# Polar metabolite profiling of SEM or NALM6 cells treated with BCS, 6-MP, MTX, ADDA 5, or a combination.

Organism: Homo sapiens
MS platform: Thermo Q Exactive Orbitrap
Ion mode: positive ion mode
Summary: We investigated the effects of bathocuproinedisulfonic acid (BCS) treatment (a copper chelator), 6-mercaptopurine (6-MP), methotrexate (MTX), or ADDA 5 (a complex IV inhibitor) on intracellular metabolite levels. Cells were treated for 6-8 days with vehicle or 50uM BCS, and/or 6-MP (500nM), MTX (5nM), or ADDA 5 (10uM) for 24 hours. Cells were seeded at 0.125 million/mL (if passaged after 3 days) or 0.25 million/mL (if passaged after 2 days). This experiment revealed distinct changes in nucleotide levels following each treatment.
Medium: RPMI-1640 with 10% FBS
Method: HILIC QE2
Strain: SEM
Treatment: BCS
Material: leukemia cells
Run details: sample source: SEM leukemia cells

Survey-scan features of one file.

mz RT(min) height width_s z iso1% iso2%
311.087 3.37 3.6e5 16 - - -
141.113 3.37 3.5e5 51 - - -
124.102 3.37 1.7e5 25 - - -
133.079 3.37 1.6e5 25 - - -
98.079 3.37 1.6e5 10 - - -
270.146 3.39 1.3e5 13 - - -
289.091 3.42 1.2e6 19 - - -
207.074 3.42 8.1e5 10 - - -
329.097 3.42 5.1e5 20 - - -
186.089 3.42 4.6e5 19 - - -
142.050 3.42 4.5e5 26 - - -
269.113 3.42 3.2e5 26 - - -
169.061 3.42 2.7e5 23 - - -
212.103 3.42 2.6e5 62 - - -
244.081 3.42 2.4e5 13 - - -
157.170 3.42 2.4e5 48 - - -
211.088 3.42 2.1e5 10 - - -
371.108 3.42 1.9e5 10 - - -
139.087 3.44 1.3e6 20 - - -
373.123 3.44 1.1e6 28 - - -
479.944 3.44 7.1e5 52 - - -
193.078 3.44 6.6e5 15 - - -
120.068 3.44 6.1e5 20 - - -
150.074 3.44 5.9e5 26 - - -
99.068 3.44 5.4e5 19 - - -
196.108 3.44 3.7e5 37 - - -
343.130 3.44 3.7e5 10 - - -
71.060 3.44 3.2e5 10 - - -
812.611 3.44 2.6e5 20 - - -
154.990 3.44 2.3e5 26 - - -
124.072 3.44 2.1e5 9 - - -
242.114 3.44 1.9e5 13 - - -
880.873 3.44 1.9e5 10 - - -
136.112 3.44 1.7e5 38 - - -
213.160 3.44 1.6e5 20 - - -
108.044 3.44 1.6e5 7 - - -
411.096 3.44 1.4e5 7 - - -
207.135 3.47 3.0e5 7 - - -
201.098 3.47 2.9e5 25 - - -
306.263 3.47 1.4e5 24 - - -
594.041 3.49 2.4e5 16 - - -
144.065 3.52 3.6e5 16 - - -
157.061 3.52 2.5e5 16 - - -
112.039 3.52 1.8e5 9 - - -
239.114 3.52 1.8e5 10 - - -
118.061 3.52 1.7e5 20 - - -
239.149 3.52 1.6e5 15 - - -
288.071 3.54 1.4e6 16 1 13 -
306.081 3.54 1.3e6 18 - - -
126.055 3.54 5.8e5 23 - - -
202.071 3.54 5.5e5 28 - - -
239.175 3.54 4.6e5 13 - - -
187.097 3.54 3.2e5 46 - - -
184.060 3.54 3.2e5 16 - - -
382.069 3.54 2.2e5 32 - - -
165.066 3.56 8.4e5 19 - - -
152.071 3.56 7.4e5 16 - - -
177.066 3.56 5.5e5 28 - - -
150.055 3.56 2.9e5 51 - - -
206.066 3.56 2.8e5 22 - - -
111.075 3.56 2.5e5 58 - - -
262.092 3.56 2.4e5 46 - - -
190.050 3.56 2.3e5 10 - - -
266.124 3.56 2.1e5 9 - - -
139.106 3.56 2.1e5 10 - - -
460.203 3.56 2.0e5 32 - - -
275.124 3.56 1.8e5 15 - - -
193.072 3.56 1.7e5 9 - - -
287.087 3.56 1.4e5 10 - - -
380.167 3.56 1.3e5 13 - - -
74.060 3.59 1.5e6 35 - - -
107.060 3.59 1.4e6 7 - - -
99.079 3.59 1.3e6 9 - - -
86.084 3.59 9.3e5 7 - - -
99.068 3.59 6.7e5 9 - - -
96.056 3.59 6.2e5 20 - - -
96.068 3.59 5.6e5 22 - - -
878.875 3.59 5.5e5 18 - - -
97.063 3.59 5.4e5 9 - - -
72.068 3.59 4.5e5 20 - - -
219.135 3.59 4.3e5 20 - - -
100.039 3.59 4.1e5 113 - - -
171.124 3.59 3.4e5 22 - - -
86.073 3.59 3.3e5 36 - - -
170.096 3.59 2.2e5 80 - - -
135.080 3.59 2.1e5 62 - - -
260.076 3.59 1.9e5 54 - - -
97.040 3.59 1.8e5 63 - - -
108.068 3.59 1.8e5 57 - - -
150.086 3.61 5.1e5 20 - - -
466.907 3.61 4.9e5 26 - - -
154.117 3.61 2.7e5 64 - - -
163.061 3.61 2.1e5 10 - - -
249.109 3.61 2.0e5 31 - - -
215.113 3.61 1.9e5 26 - - -
196.156 3.61 1.6e5 12 - - -
874.922 3.64 3.8e5 22 - - -
121.040 3.64 2.3e5 22 - - -
747.607 3.64 2.1e5 20 - - -
905.893 3.64 2.1e5 13 - - -
360.111 3.64 1.9e5 16 - - -
235.007 3.64 1.9e5 9 - - -
173.092 3.64 1.8e5 34 - - -
229.119 3.66 4.0e5 58 - - -
269.046 3.66 3.1e5 12 - - -
103.050 3.66 2.7e5 17 - - -
157.072 3.66 2.7e5 23 - - -
227.114 3.66 2.5e5 19 - - -
240.098 3.66 2.4e5 16 - - -
241.119 3.66 1.7e5 17 - - -
256.129 3.66 1.6e5 25 - - -
171.076 3.69 1.0e6 35 - - -
131.034 3.69 9.4e5 13 - - -
260.112 3.69 7.9e5 19 - - -
114.068 3.69 3.5e5 7 - - -
359.108 3.71 1.4e6 20 - - -
873.920 3.71 9.4e5 20 - - -
279.058 3.71 6.0e5 28 - - -
482.905 3.71 5.0e5 31 - - -
875.918 3.71 3.8e5 22 - - -
98.068 3.71 3.5e5 20 - - -
245.151 3.71 2.3e5 16 - - -
196.080 3.71 2.3e5 16 - - -
216.087 3.71 2.0e5 30 - - -
846.902 3.71 2.0e5 28 - - -
110.060 3.71 1.8e5 12 - - -
187.119 3.71 1.5e5 13 - - -
163.133 3.71 1.4e5 12 - - -
101.107 3.73 2.7e5 16 - - -
98.060 3.73 1.8e5 22 - - -
198.099 3.73 1.8e5 17 - - -
109.063 3.73 1.7e5 19 - - -
168.065 3.76 1.1e6 15 - - -
174.076 3.76 8.5e5 42 - - -
162.076 3.76 5.0e5 20 - - -
255.097 3.76 2.4e5 65 - - -
480.948 3.76 1.8e5 13 - - -
197.140 3.76 1.7e5 16 - - -
82.052 3.78 1.3e6 10 - - -
243.097 3.78 1.1e6 36 - - -
164.093 3.78 9.3e5 91 - - -
84.044 3.78 5.8e5 41 - - -
214.090 3.78 5.0e5 58 - - -
99.068 3.78 4.9e5 12 - - -
111.079 3.78 4.8e5 38 - - -
272.999 3.78 3.2e5 68 - - -
71.060 3.78 2.8e5 15 - - -
112.095 3.78 2.4e5 42 - - -
124.099 3.78 2.1e5 19 - - -
126.074 3.78 1.8e5 15 - - -
100.076 3.78 1.7e5 30 - - -
251.125 3.78 1.7e5 19 - - -
186.076 3.81 7.7e5 26 - - -
233.114 3.81 4.0e5 29 - - -
513.020 3.81 2.8e5 41 - - -
244.190 3.81 2.3e5 33 - - -
73.076 3.83 1.2e6 6 - - -
174.088 3.83 2.7e5 51 - - -
150.027 3.83 1.7e5 12 - - -
474.009 3.90 3.0e5 16 - - -
359.053 3.90 2.3e5 17 - - -
268.129 3.90 1.8e5 9 - - -
178.050 3.90 1.3e5 13 - - -
230.066 3.93 8.7e5 16 - - -
214.071 3.93 6.8e5 16 - - -
324.016 3.93 6.7e5 14 - - -
342.027 3.93 5.7e5 9 - - -
153.066 3.93 5.4e5 94 - - -
271.092 3.93 5.3e5 23 - - -
154.050 3.93 5.3e5 20 - - -
196.060 3.93 4.7e5 25 - - -
257.065 3.93 4.3e5 13 - - -
246.060 3.93 2.7e5 48 - - -
306.006 3.93 2.5e5 14 - - -
399.103 3.93 2.2e5 19 - - -
140.034 3.95 2.3e5 16 - - -
369.092 3.95 1.3e5 14 - - -
104.070 3.98 1.4e6 27 - - -
252.108 3.98 3.5e5 19 - - -
141.102 3.98 3.3e5 38 - - -
211.082 3.98 2.8e5 33 - - -
173.082 3.98 2.7e5 35 - - -
341.036 3.98 2.4e5 17 - - -
133.062 3.98 2.0e5 10 - - -
210.087 3.98 2.0e5 32 - - -
176.082 3.98 1.9e5 14 - - -
294.054 3.98 1.7e5 9 - - -
229.082 3.98 1.7e5 14 - - -
70.065 3.98 1.6e5 30 - - -
190.050 3.98 1.6e5 30 - - -
181.061 3.98 1.3e5 19 - - -
126.087 3.98 1.3e5 9 - - -
184.060 4.00 1.4e5 9 - - -
124.082 4.02 1.7e6 26 - - -
82.048 4.02 3.0e5 52 - - -
157.097 4.05 6.6e5 35 - - -
758.565 4.05 1.9e5 23 - - -
380.167 4.05 1.8e5 32 - - -
448.975 4.07 1.3e6 38 - - -
139.074 4.07 1.1e6 13 - - -
151.086 4.07 9.2e5 38 - - -
139.050 4.07 7.8e5 26 - - -
341.097 4.07 5.2e5 32 - - -
412.935 4.07 2.7e5 43 - - -
270.096 4.07 1.7e5 26 - - -
88.021 4.07 1.6e5 25 - - -
150.112 4.07 1.5e5 7 - - -
124.083 4.10 1.2e6 7 - - -
184.071 4.10 5.2e5 20 - - -
411.943 4.10 4.9e5 25 - - -
258.073 4.10 4.5e5 46 - - -
796.618 4.10 1.7e5 7 - - -
112.095 4.10 1.3e5 13 - - -
215.066 4.12 4.7e5 49 - - -
191.129 4.12 2.1e5 39 - - -
76.039 4.14 1.7e6 19 - - -
99.079 4.14 1.5e6 19 - - -
98.047 4.14 7.2e5 19 - - -
86.084 4.14 6.3e5 36 - - -
99.068 4.14 5.2e5 10 - - -
149.095 4.14 2.6e5 48 - - -
108.068 4.14 1.9e5 26 - - -
163.133 4.14 1.8e5 13 - - -
150.027 4.14 1.6e5 59 - - -
72.044 4.14 1.4e5 13 - - -
133.076 4.17 6.1e5 20 - - -
98.075 4.17 3.6e5 29 - - -
98.074 4.17 3.2e5 25 - - -
285.094 4.17 1.9e5 14 - - -
244.081 4.17 1.4e5 22 - - -
155.045 4.19 2.7e5 45 - - -
167.112 4.22 1.3e5 16 - - -
130.050 4.24 1.3e6 20 - - -
841.947 4.24 5.2e5 33 1 42 -
449.968 4.24 3.8e5 52 - - -
89.996 4.24 2.4e5 49 - - -
315.118 4.24 2.2e5 51 - - -
257.058 4.24 2.1e5 49 - - -
93.021 4.24 1.8e5 7 - - -
195.135 4.24 1.6e5 9 - - -
102.091 4.24 1.5e5 9 - - -
124.063 4.26 3.3e5 17 - - -
285.053 4.26 2.4e5 30 - - -
112.039 4.26 2.2e5 58 - - -
137.090 4.26 1.7e5 23 - - -
124.101 4.26 1.6e5 10 - - -
109.063 4.26 1.5e5 20 - - -
101.034 4.29 1.6e6 14 - - -
107.060 4.29 1.6e6 6 - - -
115.050 4.29 1.4e6 16 - - -
82.052 4.29 1.3e6 7 - - -
124.051 4.29 1.1e6 19 - - -
98.047 4.29 7.0e5 7 - - -
99.068 4.29 5.1e5 7 - - -
98.068 4.29 2.9e5 10 - - -
303.070 4.29 2.0e5 27 - - -
126.074 4.29 1.9e5 29 - - -
126.086 4.31 1.5e5 20 - - -
139.069 4.31 1.5e5 35 - - -
179.112 4.34 1.8e5 25 - - -
203.112 4.34 1.5e5 25 - - -
268.092 4.36 2.1e5 48 - - -
746.603 4.36 1.7e5 13 - - -
225.069 4.38 1.5e6 6 - - -
209.103 4.38 5.9e5 10 - - -
232.119 4.38 4.8e5 12 - - -
178.098 4.38 4.2e5 17 - - -
207.088 4.38 3.7e5 13 - - -
166.061 4.38 3.7e5 13 - - -
816.929 4.38 3.7e5 20 - - -
217.082 4.38 3.5e5 19 - - -
234.098 4.38 3.5e5 61 - - -
221.103 4.38 3.4e5 38 - - -
226.017 4.38 3.4e5 14 - - -
225.098 4.38 3.3e5 13 - - -
186.087 4.38 3.2e5 14 - - -
199.071 4.38 3.2e5 20 - - -
241.081 4.38 3.0e5 36 - - -
266.022 4.38 2.9e5 12 - - -
194.092 4.38 2.9e5 42 - - -
250.129 4.38 2.7e5 23 - - -
263.124 4.38 2.7e5 12 - - -
321.064 4.38 2.6e5 14 - - -
124.124 4.38 2.6e5 13 - - -
220.082 4.38 2.3e5 64 - - -
200.093 4.38 2.2e5 67 - - -
187.098 4.38 2.2e5 33 - - -
261.145 4.38 2.1e5 22 - - -
167.045 4.38 2.1e5 19 - - -
127.039 4.38 2.1e5 38 - - -
151.050 4.38 2.1e5 9 - - -
341.036 4.38 2.1e5 23 - - -
133.061 4.38 2.1e5 16 - - -
236.103 4.38 2.0e5 13 - - -
210.087 4.38 2.0e5 36 - - -
152.034 4.38 1.9e5 100 - - -
174.089 4.38 1.9e5 29 - - -
124.071 4.38 1.9e5 25 - - -
215.114 4.38 1.8e5 10 - - -
167.101 4.38 1.7e5 17 - - -
216.087 4.38 1.7e5 22 - - -
76.039 4.41 1.4e6 14 - - -
86.079 4.41 1.3e6 16 - - -
124.082 4.41 1.2e6 17 - - -
100.087 4.41 1.2e6 9 - - -
102.074 4.41 5.0e5 7 - - -
99.068 4.41 4.3e5 10 - - -
362.973 4.41 3.5e5 45 - - -
141.113 4.41 1.8e5 19 - - -
166.117 4.41 1.8e5 23 - - -
208.155 4.41 1.7e5 23 - - -
244.190 4.41 1.4e5 54 - - -
204.086 4.43 1.2e6 29 - - -
286.092 4.43 2.6e5 33 - - -
132.077 4.43 2.3e5 10 - - -
207.135 4.43 2.2e5 20 - - -
102.066 4.46 9.2e5 7 - - -
200.103 4.46 1.7e5 17 - - -
198.087 4.46 1.7e5 56 - - -
116.071 4.46 1.6e5 26 - - -
72.044 4.46 1.6e5 17 - - -
196.043 4.46 1.6e5 41 - - -
793.963 4.48 2.3e5 7 - - -
259.092 4.53 3.8e5 30 - - -
252.097 4.53 2.6e5 39 - - -
842.950 4.53 1.8e5 12 - - -
302.106 4.53 1.8e5 20 - - -
158.190 4.53 1.7e5 14 - - -
241.154 4.55 3.9e5 19 - - -
327.118 4.55 2.6e5 41 - - -
135.080 4.55 1.7e5 9 - - -
145.097 4.58 4.8e5 14 - - -
101.107 4.58 3.0e5 17 - - -
307.049 4.58 2.3e5 54 - - -
377.984 4.58 2.3e5 52 - - -
114.055 4.58 2.2e5 55 - - -
495.027 4.58 2.0e5 46 - - -
256.039 4.58 1.8e5 9 - - -
112.095 4.58 1.7e5 13 - - -
102.091 4.58 1.6e5 25 - - -
180.113 4.58 1.6e5 13 - - -
278.086 4.60 4.6e5 17 - - -
380.167 4.60 1.5e5 17 - - -
287.123 4.60 1.3e5 14 - - -
124.082 4.63 1.4e6 20 - - -
165.996 4.63 1.9e5 51 - - -
256.092 4.63 1.7e5 19 - - -
413.982 4.65 3.9e5 19 - - -
286.065 4.65 3.7e5 74 - - -
245.113 4.65 3.6e5 26 - - -
380.964 4.65 3.2e5 49 - - -
396.978 4.65 2.3e5 42 - - -
190.050 4.65 2.0e5 56 - - -
227.114 4.65 1.8e5 13 - - -
146.081 4.65 1.6e5 35 - - -
271.092 4.65 1.6e5 23 - - -
221.121 4.65 1.5e5 52 - - -
285.094 4.65 1.4e5 27 - - -
506.043 4.65 1.4e5 17 - - -
362.079 4.67 2.9e5 20 - - -
200.103 4.67 1.7e5 16 - - -
814.932 4.70 1.6e6 52 1 36 -
192.087 4.70 1.1e6 20 - - -
89.997 4.70 3.9e5 22 - - -
158.045 4.70 3.3e5 13 - - -
576.004 4.70 2.6e5 19 - - -
340.113 4.70 1.8e5 23 - - -
288.090 4.70 1.5e5 41 - - -
746.603 4.70 1.4e5 13 - - -
319.020 4.72 6.1e5 13 - - -
294.053 4.72 5.7e5 16 - - -
165.066 4.72 5.1e5 26 - - -
181.990 4.72 5.0e5 38 - - -
351.009 4.72 4.4e5 38 - - -
230.113 4.72 4.3e5 22 - - -
196.108 4.72 3.2e5 22 - - -
348.994 4.72 2.9e5 17 - - -
141.102 4.72 2.7e5 10 - - -
612.998 4.72 2.7e5 13 - - -
266.023 4.72 2.7e5 35 - - -
267.043 4.72 2.6e5 38 - - -
494.043 4.72 2.6e5 55 - - -
209.092 4.72 2.6e5 9 - - -
270.054 4.72 2.3e5 41 - - -
398.976 4.72 2.2e5 36 - - -
308.069 4.72 2.1e5 9 - - -
409.015 4.72 1.9e5 20 - - -
199.983 4.72 1.8e5 45 - - -
88.021 4.72 1.8e5 58 - - -
238.082 4.72 1.8e5 39 - - -
382.999 4.72 1.7e5 10 - - -
142.050 4.72 1.6e5 19 - - -
110.060 4.72 1.6e5 7 - - -
346.978 4.72 1.6e5 27 - - -
151.050 4.72 1.6e5 12 - - -
269.112 4.72 1.5e5 16 - - -
220.118 4.75 1.3e6 80 - - -
337.030 4.75 7.0e5 42 - - -
180.065 4.75 5.1e5 16 - - -
212.103 4.75 2.6e5 22 - - -
